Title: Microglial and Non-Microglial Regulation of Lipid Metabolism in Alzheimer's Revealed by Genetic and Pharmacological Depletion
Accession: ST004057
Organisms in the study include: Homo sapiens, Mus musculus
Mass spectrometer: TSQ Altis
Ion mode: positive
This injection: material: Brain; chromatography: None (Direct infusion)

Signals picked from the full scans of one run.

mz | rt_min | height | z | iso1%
508.6 | 0.06 | 3.1e5 | - | -
949.8 | 0.07 | 2.2e5 | - | -
720.2 | 0.08 | 3.5e5 | - | -
929.0 | 0.08 | 3.0e5 | - | -
957.2 | 0.11 | 2.1e5 | - | -
959.4 | 0.13 | 4.0e5 | - | -
987.5 | 0.13 | 3.7e5 | - | -
923.6 | 0.13 | 3.0e5 | - | -
891.9 | 0.13 | 2.7e5 | - | -
920.1 | 0.13 | 3.8e5 | - | -
901.3 | 0.13 | 3.8e5 | - | -
996.7 | 0.13 | 3.8e5 | - | -
714.0 | 0.13 | 3.6e5 | - | -
969.9 | 0.13 | 3.5e5 | - | -
703.8 | 0.13 | 3.4e5 | - | -
581.8 | 0.13 | 3.2e5 | - | -
667.5 | 0.13 | 3.1e5 | - | -
999.4 | 0.13 | 2.9e5 | - | -
985.2 | 0.13 | 2.0e5 | - | -
903.9 | 0.14 | 3.7e5 | - | -
676.8 | 0.14 | 3.4e5 | - | -
956.1 | 0.15 | 3.9e5 | - | -
728.8 | 0.15 | 3.9e5 | - | -
520.7 | 0.15 | 3.8e5 | - | -
888.9 | 0.15 | 3.6e5 | - | -
585.8 | 0.15 | 3.6e5 | - | -
876.7 | 0.15 | 3.6e5 | - | -
974.1 | 0.15 | 3.4e5 | - | -
973.1 | 0.15 | 3.3e5 | - | -
993.1 | 0.15 | 2.8e5 | - | -
858.3 | 0.16 | 4.0e5 | - | -
870.1 | 0.16 | 3.8e5 | - | -
717.0 | 0.16 | 3.6e5 | - | -
666.8 | 0.16 | 3.5e5 | - | -
828.0 | 0.16 | 3.4e5 | - | -
961.0 | 0.16 | 3.0e5 | - | -
979.1 | 0.16 | 2.5e5 | - | -
998.4 | 0.17 | 3.6e5 | - | -
709.6 | 0.17 | 3.6e5 | - | -
983.9 | 0.17 | 3.5e5 | - | -
